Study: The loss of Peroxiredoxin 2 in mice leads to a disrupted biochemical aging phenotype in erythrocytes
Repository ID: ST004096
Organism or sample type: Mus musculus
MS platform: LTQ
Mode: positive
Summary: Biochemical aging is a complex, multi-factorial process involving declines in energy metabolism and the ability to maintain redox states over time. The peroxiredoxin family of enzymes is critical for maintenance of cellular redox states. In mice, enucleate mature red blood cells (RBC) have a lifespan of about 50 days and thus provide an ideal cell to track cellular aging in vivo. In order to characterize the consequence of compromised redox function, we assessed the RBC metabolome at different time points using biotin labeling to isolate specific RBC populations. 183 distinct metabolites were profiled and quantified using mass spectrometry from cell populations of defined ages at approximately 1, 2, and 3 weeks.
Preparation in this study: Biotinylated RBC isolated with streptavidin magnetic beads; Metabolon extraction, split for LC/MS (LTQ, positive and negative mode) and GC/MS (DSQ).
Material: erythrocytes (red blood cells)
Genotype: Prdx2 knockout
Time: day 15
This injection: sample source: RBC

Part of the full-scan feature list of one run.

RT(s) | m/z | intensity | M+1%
50 | 335.0 | 1.7e5 | -
54 | 306.1 | 9.8e4 | 14
54 | 160.1 | 6.0e5 | 10
60 | 219.1 | 9.0e4 | 14
61 | 118.1 | 2.2e5 | -
63 | 204.1 | 1.3e6 | 13
66 | 170.0 | 1.1e7 | 9
66 | 338.8 | 2.6e5 | 18
66 | 348.1 | 1.7e6 | 13
66 | 694.8 | 1.4e5 | -
68 | 153.1 | 3.6e7 | 6
68 | 304.7 | 1.1e6 | -
68 | 338.0 | 4.4e5 | 20
69 | 150.1 | 6.0e5 | -
69 | 114.1 | 3.0e5 | 12
69 | 364.1 | 1.1e5 | 16
70 | 308.1 | 1.3e7 | 12
70 | 614.8 | 8.1e5 | 23
70 | 921.7 | 2.3e5 | -
70 | 123.0 | 3.7e5 | -
71 | 137.0 | 9.4e5 | 8
74 | 348.9 | 1.4e5 | -
74 | 664.0 | 2.7e6 | 27
74 | 332.6 | 4.0e5 | 3
74 | 333.4 | 9.3e4 | -
75 | 262.1 | 1.9e5 | 18
76 | 202.1 | 1.2e5 | 21
78 | 124.0 | 1.6e6 | 5
78 | 360.1 | 1.4e5 | 20
78 | 138.3 | 1.0e5 | -
78 | 107.1 | 7.8e5 | 6
78 | 290.1 | 6.9e5 | 14
78 | 138.9 | 3.8e5 | 7
81 | 307.2 | 1.7e7 | 13
81 | 186.1 | 1.1e7 | 11
81 | 613.2 | 7.5e6 | 30
81 | 185.2 | 5.3e5 | -
81 | 919.0 | 2.8e5 | -
81 | 371.0 | 1.4e5 | 26
83 | 388.2 | 1.3e5 | 12
87 | 132.1 | 1.5e5 | -
90 | 138.2 | 9.0e4 | -
90 | 135.1 | 4.4e7 | 8
90 | 268.9 | 1.4e6 | 7
90 | 268.3 | 4.6e5 | -
90 | 195.0 | 1.4e5 | -
91 | 269.9 | 1.5e5 | 14
91 | 132.2 | 5.6e5 | 12
93 | 126.1 | 3.0e5 | -
97 | 169.1 | 1.3e5 | -
99 | 182.1 | 9.9e4 | 20
100 | 168.1 | 1.1e5 | -
100 | 100.2 | 9.1e4 | -
111 | 174.1 | 2.7e7 | 9
111 | 347.0 | 7.1e5 | 20
112 | 172.2 | 1.3e5 | -
112 | 247.1 | 2.3e5 | 13
113 | 166.1 | 2.3e5 | -
114 | 100.1 | 1.2e5 | -
119 | 226.0 | 1.6e5 | 16
119 | 195.9 | 1.6e5 | -
119 | 212.0 | 1.2e5 | -
123 | 220.1 | 2.1e5 | 11
131 | 129.1 | 1.1e5 | -
133 | 210.1 | 2.1e7 | 13
133 | 419.0 | 9.6e5 | 29
136 | 270.0 | 1.9e5 | 15
138 | 240.0 | 1.1e5 | 17
138 | 130.2 | 1.2e6 | 11
149 | 114.1 | 5.4e5 | 9
150 | 314.1 | 2.1e5 | 18
154 | 197.0 | 3.0e5 | -
154 | 198.0 | 1.1e5 | -
156 | 359.9 | 1.1e5 | 23
156 | 169.1 | 4.5e6 | 22
156 | 185.9 | 2.4e6 | -
156 | 168.1 | 7.8e5 | -
156 | 186.9 | 6.1e5 | 14
156 | 191.1 | 3.5e5 | -
156 | 358.9 | 2.6e5 | -
156 | 336.6 | 2.1e5 | 18
156 | 352.8 | 1.5e5 | -
157 | 368.2 | 4.5e5 | -
157 | 185.1 | 9.9e6 | -
157 | 368.8 | 3.1e6 | 15
157 | 207.1 | 4.7e5 | 13
157 | 457.1 | 3.8e5 | -
157 | 390.9 | 3.0e5 | 32
157 | 384.4 | 1.4e5 | -
158 | 201.9 | 3.0e6 | 10
158 | 385.3 | 3.0e5 | -
158 | 390.2 | 1.1e5 | -
158 | 367.3 | 9.0e4 | -
158 | 386.7 | 8.9e4 | 28
158 | 201.3 | 4.4e5 | -
158 | 458.1 | 1.3e5 | -
160 | 195.9 | 1.3e5 | -
162 | 358.1 | 1.6e5 | 21
164 | 259.7 | 9.3e4 | -
164 | 200.0 | 5.4e7 | 11
